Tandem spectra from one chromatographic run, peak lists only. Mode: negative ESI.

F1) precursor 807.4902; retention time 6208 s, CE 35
strong (>30%): 249.2135 275.2456 293.3068 761.1429 762.2722
medium (5-30%): 247.2798 250.2390 253.1206 276.3304 277.3118 294.3058 485.1063 511.2360 512.0628 513.2186 514.0468 529.3199 789.7098
weak (<5%): 235.1496 266.1122 278.2854 295.1161 530.2380 592.1773 760.3877 763.6274 779.7203 790.8840

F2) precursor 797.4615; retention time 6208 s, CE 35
strong (>30%): 750.5903 751.6315
medium (5-30%): 423.4132 504.2778 541.3674 551.3513 559.5580 569.4645 578.7332 606.7632 685.5610 692.6115 712.4224 733.3549 739.5058 752.8648 760.5026
weak (<5%): 313.2398 497.5187 607.6646 657.7468 709.6710 731.1371 734.2085 753.7383 765.4429 778.2903 779.8658

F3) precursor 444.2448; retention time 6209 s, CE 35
strong (>30%): 381.3175 388.4349 399.4731 407.7092 408.5040 426.3246 429.4340 439.2519
medium (5-30%): 145.9958 173.1865 174.9382 226.1083 237.2959 256.3228 317.3657 318.9622 351.2731 359.2150 376.3272 382.0954 383.4236 384.3569 397.3738 400.4131 427.3881
weak (<5%): 215.1225 367.8671 437.2555

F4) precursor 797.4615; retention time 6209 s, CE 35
strong (>30%): 752.5082
medium (5-30%): 277.2533 294.3266 329.2565 468.1032 542.1765 678.5912 680.9155 684.5073 698.6219 707.8531 726.4937 740.2743 748.5688 754.5517 762.2881 766.3689 779.7409 780.3868
weak (<5%): 249.1662 352.3066 423.9080 458.3985 463.1296 513.3379 571.5170 759.3770 765.6069

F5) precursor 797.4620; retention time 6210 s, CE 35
strong (>30%): 750.6083 751.4763
medium (5-30%): 277.3077 419.2932 424.1165 466.2772 467.4855 485.3708 614.3008 648.4676 674.8443 682.6259 701.5607 729.3989 737.6166 753.4808 754.6440 759.4572 760.6505 761.3658 778.7150 779.5560
weak (<5%): 288.2330 339.2516 511.2260 582.6125 592.6374 595.0493

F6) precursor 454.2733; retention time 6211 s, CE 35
strong (>30%): 408.3045
weak (<5%): 436.1417

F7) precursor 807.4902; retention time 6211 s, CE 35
strong (>30%): 249.7473 484.9675 511.4169 513.2747 514.1373 515.3113 556.5333 658.5654 762.0424 763.2534 791.4391
medium (5-30%): 247.1353 254.2444 275.2341 278.1292 295.3302 444.9112 565.6671 603.6588 673.9194 745.7394 747.7674 749.8803 764.5942 765.3444 773.9270 777.5687 790.4714

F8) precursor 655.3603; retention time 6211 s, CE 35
strong (>30%): 611.4769

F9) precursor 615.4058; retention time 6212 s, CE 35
strong (>30%): 557.4468 579.5120 597.5048
medium (5-30%): 311.2862 343.2864 349.3847 383.2877 415.2715 427.0743 433.3722 435.5036 455.5097 469.0504 473.2096 513.1721 521.4874 530.8120 539.3961 543.7232 555.0195 561.4790 570.9965 573.4579
weak (<5%): 285.0960 297.2273 511.3486 538.4368 569.0953

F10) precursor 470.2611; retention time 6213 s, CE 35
strong (>30%): 407.4314 426.2849 451.4440 452.3543
medium (5-30%): 408.3377 410.5002 425.3498 453.3922
weak (<5%): 157.1748 205.2417 245.0555 314.2946 339.2711 385.3820 387.3060 406.2155 455.4991

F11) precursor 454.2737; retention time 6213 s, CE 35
strong (>30%): 408.3496
medium (5-30%): 436.1026

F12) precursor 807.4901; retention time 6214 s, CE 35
strong (>30%): 249.2526 277.1649 294.3154 513.3101 762.6166 763.4150 764.5732
medium (5-30%): 247.2525 250.2683 253.1380 275.2523 278.2587 295.3470 485.3243 514.1729 514.9618 555.1301 568.3574 661.4919 677.5350 693.5270 705.0511 725.0500 733.4919 748.2308 761.6572 790.8040 791.8345

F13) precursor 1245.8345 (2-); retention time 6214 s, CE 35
strong (>30%): 541.3690 581.7935 788.7457 1077.6155 1181.9229 1229.1938

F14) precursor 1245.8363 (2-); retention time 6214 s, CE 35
strong (>30%): 1165.5084
medium (5-30%): 508.4115 818.0454 916.0375 1161.7930 1173.3595 1228.9308

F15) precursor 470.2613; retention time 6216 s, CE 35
strong (>30%): 426.3882 451.4274 452.3889
medium (5-30%): 340.4130 453.5435 456.3365
weak (<5%): 135.9289 173.1517 221.2072 313.8909 321.2583 343.9793 391.4028 395.8221 408.3113 412.2951 443.3398 454.7410

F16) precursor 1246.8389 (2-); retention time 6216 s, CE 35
strong (>30%): 1201.0928 1229.0361
medium (5-30%): 781.3735

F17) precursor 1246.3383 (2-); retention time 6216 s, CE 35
strong (>30%): 523.6459 649.8127 861.3291 1089.9885 1163.7054
medium (5-30%): 579.5368

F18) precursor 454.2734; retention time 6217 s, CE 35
strong (>30%): 408.3857
medium (5-30%): 407.5448
weak (<5%): 435.1234 436.1270

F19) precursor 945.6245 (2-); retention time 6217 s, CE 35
strong (>30%): 619.0593 762.6785 858.6716 881.7426 882.3432 927.4865 928.5490 931.7755
medium (5-30%): 408.3091 436.9380 544.2040 597.6891 620.3098 675.2132 719.4417 731.5018 802.5601 846.5534 860.2294 871.9544 883.8442 885.6218 886.9743 899.3311 900.5727 913.5372 929.3548
weak (<5%): 651.3517

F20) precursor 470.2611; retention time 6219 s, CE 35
strong (>30%): 426.3791 451.3401
medium (5-30%): 354.1716 389.4077 396.1387 407.3279 425.1304 427.2223 453.4749 454.3144 455.2122
weak (<5%): 157.1756 182.2079 325.2643 326.3172 342.8806 376.2861 381.2794 383.4289 385.8366 390.6773 414.1348 416.3829 423.8404

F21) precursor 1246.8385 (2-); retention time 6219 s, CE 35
strong (>30%): 522.6958 685.6843 1158.7068 1228.0811
medium (5-30%): 1099.6670 1138.4974 1188.4849

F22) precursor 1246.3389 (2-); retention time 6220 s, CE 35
strong (>30%): 582.0467 839.8132 897.9467 1071.9047 1111.2764

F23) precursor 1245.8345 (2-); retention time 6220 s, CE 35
strong (>30%): 541.8304 819.6168 1201.1466
medium (5-30%): 1144.5902 1227.9620

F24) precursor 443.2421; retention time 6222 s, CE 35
strong (>30%): 357.3312 399.4186 407.4260
medium (5-30%): 185.1064 246.8316 268.3213 281.1473 315.2589 324.3079 338.6643 341.2595 349.2769 355.2690 359.4402 368.9043 371.3327 387.3880 397.4112 401.4196 415.9293 424.7277 427.4340 439.2715 441.5363
weak (<5%): 187.2367 275.2997 317.2290 373.9429

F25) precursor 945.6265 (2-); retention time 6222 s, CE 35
strong (>30%): 881.9238 891.8011 901.5308 928.7027
medium (5-30%): 553.4298 585.4879 671.6025 702.6786 749.5101 787.7211 802.0688 812.1274 828.9576 833.5309 857.2763 859.3522 871.9940 876.4547 885.6043 886.7324 887.3553 900.0212 927.6713
weak (<5%): 293.1760 484.5148 713.2280 793.5864 799.4622

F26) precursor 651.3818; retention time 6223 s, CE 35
strong (>30%): 597.4878
medium (5-30%): 387.3834 453.5439 505.2885 604.5967 607.6446 615.3093 633.5602 635.5201
weak (<5%): 341.3240 389.2455 396.1473 410.2812 479.5755 527.7097 557.5144 579.3763 583.2504 588.5328 591.6973 598.1808 605.8468 608.8889 631.3553 636.5375 638.0003

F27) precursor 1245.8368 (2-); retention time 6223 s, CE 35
strong (>30%): 581.6886 799.7100 1165.9463 1181.0289
medium (5-30%): 647.7059 896.6359 1045.4741 1247.4622

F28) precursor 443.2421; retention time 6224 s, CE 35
strong (>30%): 387.3891 399.3881 407.4252 425.4542
medium (5-30%): 273.9613 292.9691 297.2003 335.3178 337.2216 339.3540 355.4300 359.2752 363.2337 369.4491 389.3587 397.1060 424.3169
weak (<5%): 174.9054 200.9733 202.8752 242.8659 262.2550 315.1250 349.3106 371.3202 377.1752 385.4200 398.3271

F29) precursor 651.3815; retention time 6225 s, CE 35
strong (>30%): 597.3007
medium (5-30%): 579.0620 591.8926 607.6852 615.4635 632.9431 633.6053
weak (<5%): 237.0933 325.4037 469.4808 477.2919 565.7556 567.0748 571.8074 619.4836

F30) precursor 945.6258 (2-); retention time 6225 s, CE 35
strong (>30%): 882.1362 927.5779
medium (5-30%): 441.2269 568.5822 574.4652 592.5607 615.4301 652.7535 829.7465 861.1590 873.6597 884.7463 891.6454 901.6091 909.6443 910.6218 917.0536 928.9948
weak (<5%): 587.9439 679.9885 704.5413 843.6395 859.8286 899.4950 906.0087 914.4337

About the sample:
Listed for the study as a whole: Petroselinum crispum, blank sample
Mass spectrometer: LTQ-FT (Thermo Fisher Scientific)
This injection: cultivar: Paramount; tissue: shoot; treatment: cultivation shelf grown
Data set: LC-MS analysis of parsley
Repository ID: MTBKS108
